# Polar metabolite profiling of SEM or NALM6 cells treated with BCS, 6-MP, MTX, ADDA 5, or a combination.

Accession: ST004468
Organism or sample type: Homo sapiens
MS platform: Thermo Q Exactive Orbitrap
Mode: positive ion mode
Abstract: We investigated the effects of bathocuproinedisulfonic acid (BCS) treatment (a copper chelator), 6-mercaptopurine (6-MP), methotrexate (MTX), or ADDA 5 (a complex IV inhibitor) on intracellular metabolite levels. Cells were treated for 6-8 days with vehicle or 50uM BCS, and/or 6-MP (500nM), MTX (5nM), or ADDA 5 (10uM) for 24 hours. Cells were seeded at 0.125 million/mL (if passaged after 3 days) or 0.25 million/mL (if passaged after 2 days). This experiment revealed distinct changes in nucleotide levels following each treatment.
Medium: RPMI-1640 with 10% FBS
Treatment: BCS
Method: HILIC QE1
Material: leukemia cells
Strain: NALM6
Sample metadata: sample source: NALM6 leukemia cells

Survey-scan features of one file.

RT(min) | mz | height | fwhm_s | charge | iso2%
4.93 | 158.044 | 3.4e6 | 19 | 1 | -
4.93 | 133.031 | 2.0e6 | 18 | 1 | 7
4.96 | 156.072 | 1.2e7 | 18 | - | -
4.96 | 138.048 | 4.5e6 | 18 | - | -
4.99 | 196.060 | 8.3e6 | 24 | - | -
4.99 | 188.070 | 4.5e6 | 21 | 1 | -
4.99 | 214.071 | 2.9e6 | 32 | - | -
4.99 | 205.097 | 2.5e6 | 19 | 1 | -
4.99 | 88.076 | 1.5e6 | 18 | - | -
4.99 | 216.134 | 1.1e6 | 21 | - | -
5.07 | 203.102 | 1.2e7 | 29 | 1 | -
5.07 | 199.107 | 1.6e6 | 21 | - | -
5.07 | 130.159 | 1.1e6 | 34 | 1 | -
5.09 | 216.086 | 3.0e7 | 22 | 1 | -
5.09 | 138.055 | 1.7e6 | 26 | 1 | -
5.09 | 180.065 | 1.0e6 | 24 | 1 | -
5.12 | 98.071 | 9.2e6 | 6 | 1 | -
5.12 | 99.079 | 1.7e6 | 10 | - | -
5.15 | 198.076 | 2.2e6 | 24 | 1 | -
5.15 | 123.079 | 1.0e6 | 18 | - | -
5.31 | 380.090 | 1.4e6 | 29 | 1 | -
5.33 | 141.065 | 4.3e6 | 8 | - | -
5.39 | 102.055 | 1.1e7 | 30 | - | -
5.39 | 159.076 | 3.4e6 | 18 | 1 | -
5.39 | 90.055 | 1.3e6 | 27 | - | -
5.39 | 124.082 | 1.1e6 | 30 | - | -
5.44 | 141.065 | 5.2e6 | 11 | 1 | -
5.47 | 125.090 | 1.3e7 | 24 | - | -
5.63 | 125.084 | 2.0e6 | 29 | - | -
5.63 | 152.056 | 1.9e6 | 16 | 1 | -
5.63 | 222.097 | 1.7e6 | 50 | - | -
5.63 | 124.091 | 1.1e6 | 47 | - | -
5.68 | 118.086 | 5.6e6 | 26 | 1 | -
5.68 | 124.099 | 1.9e6 | 10 | - | -
5.68 | 233.076 | 1.3e6 | 14 | - | -
5.71 | 182.190 | 1.9e6 | 27 | 1 | -
5.71 | 241.154 | 1.3e6 | 21 | 1 | -
5.81 | 178.122 | 2.4e6 | 27 | 1 | -
5.84 | 124.099 | 1.6e6 | 6 | - | -
5.95 | 158.154 | 4.7e6 | 75 | 1 | -
6.00 | 257.076 | 1.1e7 | 14 | 1 | -
6.00 | 276.071 | 3.8e6 | 14 | 1 | 7
6.00 | 282.083 | 2.8e6 | 13 | 1 | -
6.00 | 273.071 | 1.5e6 | 16 | - | -
6.00 | 124.082 | 1.3e6 | 18 | - | -
6.00 | 358.124 | 1.1e6 | 14 | 1 | -
6.00 | 452.075 | 1.1e6 | 10 | 1 | -
6.03 | 116.070 | 9.1e7 | 29 | 1 | -
6.03 | 120.065 | 6.2e7 | 19 | 1 | 1
6.03 | 122.084 | 9.1e6 | 27 | - | -
6.03 | 157.060 | 7.9e6 | 16 | 1 | -
6.03 | 275.087 | 5.6e6 | 18 | 1 | -
6.03 | 303.082 | 3.9e6 | 14 | 1 | -
6.03 | 139.050 | 3.0e6 | 16 | - | -
6.03 | 538.004 | 2.0e6 | 8 | 1 | 9
6.03 | 454.055 | 1.9e6 | 10 | 1 | -
6.03 | 219.097 | 1.8e6 | 14 | - | -
6.03 | 70.065 | 1.8e6 | 27 | - | -
6.03 | 187.071 | 1.5e6 | 16 | - | -
6.03 | 387.103 | 1.4e6 | 14 | 1 | -
6.03 | 206.102 | 1.2e6 | 16 | - | -
6.03 | 259.092 | 1.1e6 | 19 | - | -
6.03 | 103.039 | 1.1e6 | 18 | - | -
6.03 | 306.081 | 1.0e6 | 14 | - | -
6.03 | 344.108 | 9.4e5 | 14 | - | -
6.03 | 211.071 | 9.3e5 | 16 | - | -
6.03 | 213.087 | 8.9e5 | 18 | - | -
6.03 | 258.060 | 8.5e5 | 18 | - | -
6.06 | 217.082 | 2.6e6 | 16 | - | -
6.06 | 231.097 | 1.6e6 | 18 | 1 | -
6.06 | 84.044 | 1.6e6 | 19 | - | -
6.08 | 430.091 | 3.6e6 | 14 | 1 | -
6.08 | 378.139 | 2.1e6 | 14 | 1 | -
6.11 | 125.090 | 9.8e6 | 13 | - | -
6.14 | 156.029 | 1.9e6 | 21 | 1 | -
6.14 | 382.134 | 1.3e6 | 21 | 1 | -
6.14 | 230.113 | 1.2e6 | 16 | - | -
6.14 | 127.050 | 1.0e6 | 14 | - | -
6.14 | 115.039 | 8.9e5 | 16 | - | -
6.16 | 263.076 | 1.8e7 | 13 | 1 | 1
6.16 | 182.081 | 9.9e6 | 13 | 1 | -
6.16 | 192.108 | 9.2e6 | 13 | - | -
6.16 | 229.081 | 7.7e6 | 18 | 1 | -
6.16 | 245.065 | 6.7e6 | 16 | 1 | -
6.16 | 274.103 | 6.1e6 | 16 | 1 | 4
6.16 | 247.092 | 3.8e6 | 22 | 1 | -
6.16 | 136.075 | 3.2e6 | 13 | 1 | -
6.16 | 145.099 | 2.8e6 | 16 | - | -
6.16 | 165.054 | 2.7e6 | 14 | 1 | -
6.16 | 174.084 | 2.1e6 | 18 | - | -
6.16 | 202.071 | 1.5e6 | 71 | - | -
6.16 | 191.102 | 1.2e6 | 32 | - | -
6.16 | 123.044 | 1.1e6 | 11 | - | -
6.16 | 173.055 | 1.1e6 | 18 | - | -
6.16 | 184.108 | 1.0e6 | 53 | - | -
6.16 | 188.101 | 8.5e5 | 13 | - | -
6.19 | 256.092 | 1.7e7 | 24 | 1 | 1
6.19 | 415.080 | 3.5e6 | 37 | 1 | -
6.19 | 192.086 | 2.6e6 | 26 | - | -
6.19 | 304.066 | 2.2e6 | 26 | 1 | -
6.19 | 212.103 | 1.8e6 | 24 | 1 | -
6.19 | 100.063 | 1.8e6 | 18 | - | -
6.19 | 85.039 | 1.2e6 | 10 | - | -
6.22 | 125.090 | 1.2e7 | 10 | - | -
6.22 | 232.081 | 7.2e6 | 18 | 1 | -
6.22 | 249.108 | 6.1e6 | 16 | 1 | -
6.22 | 433.091 | 3.6e6 | 24 | 1 | -
6.22 | 261.108 | 2.8e6 | 21 | - | -
6.22 | 125.084 | 1.8e6 | 22 | - | -
6.22 | 124.083 | 1.1e6 | 21 | - | -
6.22 | 214.071 | 1.1e6 | 30 | - | -
6.22 | 123.079 | 1.0e6 | 11 | - | -
6.22 | 285.058 | 8.6e5 | 22 | - | -
6.35 | 189.087 | 7.5e6 | 16 | 1 | -
6.35 | 162.112 | 4.4e6 | 21 | 1 | -
6.35 | 250.092 | 4.3e6 | 69 | - | -
6.35 | 329.061 | 3.9e6 | 13 | 1 | -
6.35 | 171.076 | 2.5e6 | 18 | 1 | -
6.35 | 234.097 | 1.8e6 | 24 | 1 | -
6.35 | 292.102 | 1.4e6 | 34 | 1 | -
6.35 | 322.076 | 1.1e6 | 71 | - | -
6.35 | 351.043 | 1.0e6 | 14 | - | -
6.35 | 123.079 | 9.0e5 | 6 | - | -
6.38 | 166.053 | 8.7e6 | 14 | 1 | -
6.43 | 149.026 | 1.1e6 | 14 | - | -
6.46 | 172.067 | 1.8e6 | 14 | - | -
6.48 | 404.130 | 1.2e6 | 34 | - | -
6.48 | 141.066 | 1.2e6 | 35 | - | -
6.48 | 204.086 | 9.1e5 | 38 | - | -
6.54 | 225.048 | 1.2e6 | 16 | - | -
6.56 | 124.087 | 2.3e8 | 18 | 1 | -
6.56 | 125.090 | 1.4e7 | 18 | 1 | -
6.56 | 98.071 | 1.2e7 | 11 | 1 | -
6.56 | 99.079 | 2.6e6 | 18 | - | -
6.56 | 125.084 | 2.4e6 | 8 | - | -
6.56 | 100.063 | 1.5e6 | 11 | - | -
6.56 | 140.082 | 8.6e5 | 21 | - | -
6.59 | 123.079 | 1.7e6 | 6 | - | -
6.59 | 85.039 | 1.1e6 | 10 | - | -
6.62 | 203.066 | 4.0e7 | 21 | 1 | 1
6.62 | 185.055 | 2.0e7 | 21 | 1 | -
6.62 | 167.045 | 9.1e6 | 21 | 1 | -
6.62 | 137.034 | 6.5e6 | 21 | 1 | -
6.62 | 247.057 | 4.9e6 | 14 | 1 | -
6.62 | 666.131 | 2.1e6 | 16 | 1 | -
6.62 | 121.039 | 9.8e5 | 24 | - | -
6.62 | 243.097 | 9.5e5 | 27 | - | -
6.64 | 269.039 | 1.2e6 | 16 | - | -
6.67 | 323.012 | 3.4e6 | 16 | 1 | 8
6.67 | 278.087 | 2.2e6 | 29 | 1 | -
6.67 | 187.071 | 1.7e6 | 19 | 1 | -
6.67 | 178.071 | 1.4e6 | 24 | - | -
6.70 | 192.050 | 4.9e6 | 26 | 1 | -
6.70 | 118.086 | 4.3e6 | 75 | - | -
6.70 | 155.045 | 4.3e6 | 21 | 1 | -
6.70 | 248.076 | 1.9e6 | 35 | 1 | -
6.70 | 319.005 | 1.9e6 | 19 | 1 | 10
6.70 | 166.097 | 1.4e6 | 42 | - | -
6.70 | 293.097 | 1.2e6 | 47 | 1 | -
6.72 | 125.084 | 1.8e6 | 11 | 1 | -
6.80 | 122.081 | 3.6e6 | 18 | - | -
6.80 | 217.081 | 3.3e6 | 19 | - | -
6.80 | 306.129 | 2.7e6 | 19 | 1 | -
6.80 | 216.086 | 1.9e6 | 56 | 1 | -
6.80 | 162.076 | 1.8e6 | 42 | - | -
6.80 | 359.071 | 1.4e6 | 16 | 1 | -
6.80 | 262.092 | 9.9e5 | 48 | - | -
6.91 | 253.104 | 1.6e6 | 71 | - | -
6.99 | 124.082 | 1.1e6 | 21 | - | -
7.02 | 304.066 | 2.0e6 | 19 | 1 | -
7.02 | 230.027 | 1.9e6 | 56 | 1 | -
7.02 | 202.034 | 1.6e6 | 16 | - | -
7.02 | 238.092 | 1.4e6 | 27 | - | -
7.02 | 319.076 | 1.4e6 | 16 | 1 | -
7.02 | 172.060 | 1.3e6 | 27 | - | -
7.02 | 220.081 | 8.5e5 | 61 | - | -
7.10 | 165.087 | 7.0e6 | 21 | 1 | -
7.10 | 231.097 | 1.3e6 | 26 | - | -
7.10 | 390.114 | 1.3e6 | 18 | 1 | -
7.10 | 194.066 | 1.2e6 | 24 | 1 | -
7.10 | 332.095 | 9.1e5 | 26 | - | -
7.10 | 208.081 | 8.5e5 | 27 | - | -
7.18 | 100.063 | 1.1e6 | 6 | - | -
7.29 | 120.065 | 1.4e7 | 16 | 1 | -
7.29 | 441.162 | 1.3e7 | 10 | 1 | 3
7.29 | 219.097 | 7.9e6 | 13 | 1 | -
7.29 | 104.107 | 1.7e6 | 6 | - | -
7.29 | 201.087 | 1.6e6 | 19 | - | -
7.29 | 310.112 | 1.2e6 | 26 | 1 | -
7.29 | 74.060 | 1.1e6 | 26 | - | -
7.29 | 274.091 | 1.0e6 | 27 | 1 | -
7.29 | 411.120 | 9.2e5 | 13 | - | -
7.34 | 98.071 | 1.2e7 | 11 | 1 | -
7.34 | 125.084 | 2.1e6 | 10 | - | -
7.34 | 123.079 | 1.2e6 | 8 | - | -
7.34 | 85.039 | 9.9e5 | 14 | - | -
7.39 | 258.109 | 4.1e8 | 14 | 1 | 1
7.39 | 132.066 | 5.8e7 | 14 | 1 | 1
7.39 | 233.076 | 8.5e6 | 13 | 1 | -
7.39 | 118.086 | 4.9e6 | 8 | - | -
7.39 | 104.107 | 3.9e6 | 6 | - | -
7.39 | 412.116 | 3.5e6 | 13 | 1 | -
7.39 | 184.073 | 3.1e6 | 18 | - | -
7.39 | 125.076 | 2.7e6 | 24 | - | -
7.39 | 280.091 | 2.6e6 | 13 | 1 | -
7.39 | 86.060 | 2.2e6 | 16 | - | -
7.39 | 215.066 | 2.2e6 | 14 | 1 | -
7.39 | 296.131 | 2.0e6 | 83 | - | -
7.39 | 124.999 | 1.3e6 | 13 | - | -
7.39 | 114.055 | 1.2e6 | 16 | - | -
7.39 | 323.094 | 8.8e5 | 18 | - | -
7.42 | 258.121 | 2.0e6 | 10 | - | -
7.42 | 132.082 | 1.6e6 | 14 | - | -
7.42 | 124.091 | 1.6e6 | 14 | 1 | -
7.42 | 259.107 | 1.4e6 | 14 | - | -
7.42 | 132.081 | 1.2e6 | 10 | - | -
7.42 | 444.056 | 1.0e6 | 14 | - | -
7.42 | 132.070 | 9.4e5 | 13 | - | -
7.53 | 132.076 | 2.2e8 | 6 | 1 | -
7.53 | 203.066 | 3.2e7 | 14 | 1 | 1
7.53 | 133.080 | 9.9e6 | 8 | 1 | -
7.53 | 185.055 | 7.7e6 | 14 | 1 | -
7.53 | 90.055 | 5.4e6 | 6 | 1 | -
7.53 | 258.098 | 2.4e6 | 18 | - | -
7.53 | 114.066 | 2.4e6 | 19 | - | -
7.53 | 167.045 | 2.2e6 | 16 | 1 | -
7.53 | 338.050 | 2.1e6 | 8 | - | -
7.53 | 340.047 | 1.5e6 | 16 | - | -
7.53 | 174.039 | 1.2e6 | 10 | - | -
7.53 | 319.063 | 1.2e6 | 11 | - | -
7.53 | 177.043 | 1.1e6 | 13 | - | -
7.53 | 296.097 | 1.1e6 | 16 | - | -
7.53 | 179.040 | 9.7e5 | 8 | - | -
7.53 | 225.047 | 9.3e5 | 16 | - | -
7.55 | 348.070 | 5.9e6 | 13 | 1 | -
7.55 | 170.057 | 4.1e6 | 11 | 1 | -
7.55 | 713.066 | 4.0e6 | 14 | 1 | 78
7.55 | 212.095 | 3.3e6 | 21 | - | -
7.55 | 711.069 | 3.2e6 | 14 | 1 | -
7.55 | 268.102 | 2.7e6 | 16 | - | -
7.55 | 258.095 | 2.7e6 | 18 | - | -
7.55 | 133.073 | 2.4e6 | 16 | - | -
7.55 | 278.087 | 1.9e6 | 26 | 1 | -
7.55 | 717.060 | 1.8e6 | 14 | - | -
7.55 | 709.071 | 1.8e6 | 14 | - | -
7.55 | 132.071 | 1.5e6 | 8 | - | -
7.55 | 155.045 | 1.3e6 | 16 | - | -
7.55 | 430.108 | 1.2e6 | 13 | 1 | -
7.55 | 166.071 | 1.2e6 | 13 | - | -
7.55 | 336.052 | 1.2e6 | 8 | - | -
7.55 | 94.062 | 9.9e5 | 16 | - | -
7.55 | 446.053 | 9.7e5 | 16 | - | -
7.55 | 336.091 | 9.6e5 | 34 | - | -
7.58 | 130.050 | 1.7e6 | 6 | - | -
7.58 | 367.038 | 1.5e6 | 13 | 1 | -
7.61 | 147.076 | 3.4e6 | 6 | - | -
7.63 | 132.076 | 8.8e7 | 6 | - | -
7.63 | 98.071 | 6.1e6 | 6 | - | -
7.63 | 345.056 | 5.5e6 | 16 | 1 | -
7.63 | 275.087 | 1.7e6 | 27 | 1 | -
7.69 | 84.044 | 2.2e6 | 6 | - | -
7.74 | 664.115 | 6.3e6 | 18 | 1 | 6
7.74 | 123.055 | 1.8e6 | 27 | - | -
7.77 | 147.076 | 1.3e8 | 8 | - | -
7.80 | 146.092 | 2.6e6 | 18 | - | -
7.80 | 169.058 | 1.7e6 | 15 | 1 | -
7.85 | 130.050 | 9.2e7 | 13 | 1 | 1
7.90 | 147.076 | 1.9e8 | 16 | 1 | 1
7.90 | 148.079 | 1.1e7 | 23 | 1 | -
7.90 | 84.044 | 8.3e6 | 21 | - | -
7.90 | 101.071 | 2.9e6 | 23 | 1 | -
7.90 | 133.060 | 2.4e6 | 6 | - | -
7.90 | 148.073 | 1.6e6 | 21 | - | -
7.93 | 126.022 | 2.5e7 | 13 | 1 | 4
7.93 | 171.076 | 3.9e6 | 24 | 1 | -
7.93 | 147.070 | 1.3e6 | 19 | - | -
7.93 | 251.036 | 1.0e6 | 11 | - | -
7.93 | 125.084 | 9.9e5 | 6 | - | -
7.96 | 249.108 | 7.5e6 | 23 | 1 | 2
8.04 | 133.060 | 9.8e6 | 8 | - | -
8.04 | 233.076 | 3.0e6 | 19 | 1 | -
8.04 | 268.102 | 2.9e6 | 18 | 1 | -
8.09 | 368.082 | 3.9e6 | 14 | 1 | -
8.12 | 98.071 | 8.2e6 | 13 | 1 | -
8.12 | 99.079 | 2.4e6 | 16 | - | -
8.12 | 100.063 | 1.7e6 | 8 | - | -
8.12 | 351.055 | 1.0e6 | 16 | 1 | -
8.14 | 177.039 | 4.0e6 | 19 | 1 | 7
8.14 | 361.056 | 2.2e6 | 14 | 1 | -
8.14 | 87.055 | 1.9e6 | 10 | - | -
8.14 | 218.065 | 1.8e6 | 24 | 1 | -
8.14 | 329.061 | 1.5e6 | 10 | 1 | -
8.14 | 192.050 | 1.3e6 | 13 | - | -
8.14 | 383.038 | 1.2e6 | 14 | 1 | -
8.17 | 263.087 | 2.3e7 | 8 | 1 | 2
8.17 | 133.060 | 2.0e7 | 8 | 1 | -
8.17 | 104.107 | 7.0e6 | 6 | - | -
8.17 | 333.086 | 5.6e6 | 22 | 1 | -
8.17 | 245.076 | 2.6e6 | 8 | 1 | -
8.17 | 250.092 | 1.7e6 | 19 | 1 | -
8.17 | 191.066 | 1.6e6 | 37 | - | -
8.17 | 294.081 | 1.5e6 | 10 | - | -
8.17 | 116.034 | 1.3e6 | 10 | - | -
8.25 | 102.055 | 8.4e6 | 10 | 1 | -
8.25 | 124.082 | 1.1e6 | 16 | - | -
8.28 | 125.090 | 1.2e7 | 6 | 1 | -
8.28 | 124.091 | 1.4e6 | 10 | 1 | 25
8.28 | 148.053 | 1.2e6 | 8 | - | -
8.28 | 498.108 | 9.1e5 | 8 | - | -
8.30 | 148.060 | 3.5e8 | 14 | 1 | 1
8.30 | 184.073 | 2.5e8 | 18 | 1 | 1
8.30 | 84.044 | 1.6e7 | 10 | 1 | -
8.30 | 102.055 | 1.4e7 | 11 | 1 | -
8.30 | 367.139 | 9.4e6 | 11 | 1 | 2
8.30 | 206.055 | 4.2e6 | 13 | 1 | -
8.30 | 154.074 | 2.9e6 | 14 | - | -
8.30 | 149.057 | 1.4e6 | 11 | - | -
8.30 | 124.999 | 1.1e6 | 19 | - | -
8.30 | 185.070 | 8.7e5 | 16 | - | -
8.36 | 84.044 | 1.4e7 | 6 | 1 | -
8.36 | 147.076 | 8.1e6 | 14 | - | -
8.36 | 184.082 | 1.5e6 | 22 | - | -
8.36 | 148.065 | 1.2e6 | 18 | - | -
8.41 | 106.050 | 3.3e6 | 8 | - | -
8.44 | 104.107 | 2.7e7 | 19 | 1 | -
8.44 | 216.063 | 3.6e6 | 13 | 1 | -
8.44 | 399.144 | 3.4e6 | 18 | 1 | 5
8.44 | 76.039 | 1.9e6 | 10 | - | -
8.44 | 262.050 | 1.8e6 | 27 | - | -
8.44 | 220.081 | 1.6e6 | 11 | 1 | -
8.46 | 118.061 | 2.3e6 | 14 | - | -
8.52 | 180.086 | 7.4e6 | 19 | 1 | -
8.52 | 98.071 | 4.8e6 | 8 | - | -
8.52 | 84.044 | 4.3e6 | 11 | - | -
8.52 | 688.134 | 1.9e6 | 14 | 1 | 10
8.52 | 350.071 | 1.4e6 | 19 | 1 | -
8.54 | 98.071 | 5.8e6 | 11 | - | -
8.57 | 162.076 | 2.1e7 | 21 | 1 | 1
8.57 | 144.065 | 3.9e6 | 22 | 1 | -
8.57 | 140.010 | 1.6e6 | 5 | - | -
8.60 | 505.068 | 9.2e7 | 14 | 1 | 8
8.60 | 508.072 | 9.5e6 | 14 | 1 | 7
8.60 | 173.021 | 8.0e6 | 6 | - | -
8.60 | 166.071 | 6.5e6 | 5 | - | -
8.60 | 527.051 | 2.8e6 | 16 | 1 | -
8.60 | 306.075 | 2.6e6 | 14 | 1 | 5
8.60 | 308.090 | 1.5e6 | 16 | 1 | -
8.60 | 560.078 | 1.2e6 | 14 | 1 | -
8.65 | 173.021 | 1.5e7 | 6 | 1 | 1
8.65 | 98.984 | 5.7e6 | 11 | - | -
8.68 | 477.080 | 2.2e7 | 13 | 1 | 3
8.68 | 459.070 | 4.9e6 | 16 | 1 | 3
8.68 | 293.097 | 3.4e6 | 19 | 1 | -
8.68 | 140.010 | 3.4e6 | 8 | - | -
8.68 | 321.092 | 3.3e6 | 19 | 1 | 5
8.68 | 196.060 | 2.7e6 | 14 | 1 | -
8.68 | 195.003 | 2.5e6 | 13 | 1 | -
8.68 | 345.034 | 2.0e6 | 10 | - | -
8.68 | 419.081 | 1.6e6 | 11 | 1 | -
8.68 | 649.094 | 1.6e6 | 11 | 1 | -
8.68 | 329.061 | 1.6e6 | 14 | 1 | -
8.68 | 216.086 | 1.4e6 | 29 | 1 | -
8.68 | 180.065 | 1.2e6 | 21 | 1 | -
8.70 | 162.055 | 1.7e6 | 27 | 1 | -
8.70 | 261.071 | 8.5e5 | 11 | - | -
8.84 | 250.092 | 7.5e6 | 13 | 1 | -
8.84 | 275.087 | 3.3e6 | 19 | 1 | -
8.84 | 245.113 | 9.1e5 | 11 | 1 | -
8.87 | 166.062 | 8.9e5 | 16 | - | -
8.92 | 428.036 | 4.9e6 | 18 | 1 | 3
8.92 | 118.086 | 3.6e6 | 40 | - | -
8.92 | 320.108 | 2.8e6 | 16 | 1 | -
8.92 | 315.058 | 1.2e6 | 15 | - | -
8.95 | 166.071 | 1.6e8 | 11 | 1 | -
8.95 | 120.065 | 4.9e6 | 29 | - | -
8.95 | 158.154 | 1.6e6 | 172 | - | -
8.97 | 253.104 | 1.4e6 | 147 | - | -
8.97 | 166.065 | 1.4e6 | 19 | - | -
9.00 | 74.096 | 1.1e6 | 200 | - | -
9.03 | 166.071 | 1.7e8 | 10 | 1 | 1
9.03 | 608.088 | 9.1e5 | 14 | 1 | -
9.05 | 166.063 | 1.2e6 | 19 | - | -
9.11 | 232.081 | 2.9e6 | 34 | - | -
9.13 | 258.060 | 1.2e6 | 16 | 1 | -
9.19 | 131.034 | 1.1e6 | 23 | - | -
9.21 | 166.071 | 8.1e7 | 8 | - | -
9.21 | 165.087 | 7.4e6 | 6 | 1 | -
9.21 | 278.086 | 6.0e6 | 6 | 1 | -
9.21 | 210.060 | 5.3e6 | 18 | 1 | 4
9.21 | 192.050 | 4.4e6 | 16 | 1 | 2
9.21 | 296.097 | 3.9e6 | 6 | 1 | -
9.21 | 402.087 | 3.5e6 | 10 | 1 | -
9.21 | 350.071 | 3.4e6 | 18 | 1 | -
9.21 | 112.039 | 3.0e6 | 24 | - | -
9.21 | 277.102 | 2.3e6 | 6 | - | -
9.21 | 231.097 | 2.1e6 | 18 | 1 | -
9.21 | 322.076 | 2.1e6 | 6 | 1 | -
9.21 | 295.113 | 2.0e6 | 6 | - | -
9.21 | 260.076 | 1.2e6 | 16 | - | -
9.21 | 407.043 | 1.2e6 | 10 | - | -
